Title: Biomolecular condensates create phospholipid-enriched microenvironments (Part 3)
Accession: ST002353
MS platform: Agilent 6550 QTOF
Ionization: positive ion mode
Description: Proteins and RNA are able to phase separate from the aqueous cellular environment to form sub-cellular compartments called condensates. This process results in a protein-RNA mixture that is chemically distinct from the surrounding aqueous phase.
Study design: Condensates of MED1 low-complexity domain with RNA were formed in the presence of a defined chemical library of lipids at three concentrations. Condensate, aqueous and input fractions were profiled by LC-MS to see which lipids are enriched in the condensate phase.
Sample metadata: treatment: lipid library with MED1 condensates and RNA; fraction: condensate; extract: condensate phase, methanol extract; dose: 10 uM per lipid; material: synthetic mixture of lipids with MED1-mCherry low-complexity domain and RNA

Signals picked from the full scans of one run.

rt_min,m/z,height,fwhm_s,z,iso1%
0.13,426.357,2.7e3,4,-,-
0.28,327.257,3.4e3,26,-,-
0.46,426.359,2.9e3,21,-,-
0.60,249.221,6.5e4,21,-,-
0.60,371.316,6.3e4,42,-,-
0.60,265.253,5.8e4,6,-,-
0.61,269.247,5.1e4,42,-,-
0.61,229.097,5.1e4,12,-,-
0.61,59.060,4.7e4,19,-,-
0.61,279.160,4.5e4,42,-,-
0.61,171.138,3.5e4,43,-,-
0.61,209.189,3.4e4,11,-,-
0.61,199.169,3.1e4,43,-,-
0.61,433.103,2.9e4,5,-,-
0.61,149.060,2.9e4,10,-,-
0.61,285.242,2.8e4,12,-,-
0.63,227.200,4.5e4,42,-,-
0.63,239.163,3.1e4,14,-,-
0.63,952.172,2.9e4,4,-,-
0.63,323.185,2.4e4,9,-,-
0.63,299.223,2.3e4,10,-,-
0.65,214.086,3.4e4,15,-,-
0.65,236.165,3.3e4,41,-,-
0.65,196.170,2.7e4,24,-,-
0.65,313.238,2.4e4,8,-,-
0.68,168.102,4.9e4,20,-,-
0.68,253.264,3.2e4,14,-,-
0.68,280.191,2.5e4,21,-,-
0.69,354.286,2.4e4,24,-,-
0.73,89.071,6.5e4,20,-,-
0.73,641.108,3.3e4,15,-,-
0.73,203.106,2.9e4,41,-,-
0.79,247.093,5.8e4,28,-,-
0.81,143.082,3.8e4,12,-,-
0.83,131.082,6.0e4,16,-,-
0.84,224.165,3.0e4,39,-,-
0.86,209.156,4.5e4,42,-,-
0.86,368.255,3.3e4,41,-,-
0.86,213.149,3.0e4,42,-,-
0.88,353.233,5.5e4,42,-,-
0.88,241.216,4.8e4,42,-,-
0.88,269.211,4.5e4,42,-,-
0.88,213.185,4.3e4,42,-,-
0.88,241.181,4.2e4,42,-,-
0.88,255.195,4.2e4,42,-,-
0.88,255.232,4.1e4,42,-,-
0.88,283.226,3.8e4,42,-,-
0.88,432.238,3.7e4,40,-,-
0.88,227.164,3.6e4,42,-,-
0.88,239.159,3.5e4,25,-,-
0.88,370.259,3.2e4,42,-,-
0.88,271.191,3.1e4,43,-,-
0.88,342.227,2.9e4,42,-,-
0.88,313.236,2.9e4,26,-,-
0.88,421.336,2.8e4,27,-,-
0.88,299.222,2.8e4,26,-,-
0.88,195.138,2.7e4,42,-,-
0.88,323.185,2.6e4,26,-,-
0.88,327.254,2.5e4,25,-,-
0.88,271.227,2.4e4,26,-,-
0.88,257.211,2.2e4,26,-,-
0.89,297.242,4.0e4,42,-,-
0.89,311.257,3.5e4,42,-,-
0.89,285.207,3.3e4,42,-,-
0.89,325.273,3.1e4,26,-,-
0.89,285.242,3.0e4,26,-,-
0.89,341.269,2.1e4,25,-,-
0.91,249.185,2.8e4,23,-,-
0.91,706.453,2.3e4,23,-,-
0.96,312.212,5.1e4,17,-,-
0.96,239.162,2.8e4,8,-,-
0.96,314.271,1.9e4,20,-,-
0.98,335.011,6.2e4,15,-,-
0.98,935.644,2.3e4,21,-,-
0.99,372.239,2.9e4,23,-,-
0.99,317.056,2.8e4,22,-,-
1.03,934.640,3.6e4,23,-,-
1.03,491.292,2.9e4,14,-,-
1.03,416.215,2.4e4,25,-,-
1.09,379.072,3.9e4,14,-,-
1.09,380.337,3.2e4,15,-,-
1.09,460.294,3.0e4,13,-,-
1.09,344.227,2.1e4,12,-,-
1.09,775.593,1.7e4,11,-,-
1.11,312.189,3.8e4,14,-,-
1.11,336.325,3.4e4,18,-,-
1.11,308.187,2.0e4,12,-,-
1.12,424.364,3.8e4,14,-,-
1.12,343.075,3.0e4,14,-,-
1.12,399.018,2.7e4,12,-,-
1.12,341.196,2.2e4,15,-,-
1.12,438.380,1.9e4,12,-,-
1.12,413.034,1.7e4,7,-,-
1.12,328.212,1.7e4,12,-,-
1.12,355.234,1.6e4,10,-,-
1.12,347.013,1.5e4,10,-,-
1.14,903.379,2.9e4,14,1,58
1.14,342.303,1.7e4,10,-,-
1.14,452.395,1.7e4,7,-,-
1.14,161.096,1.7e4,10,-,-
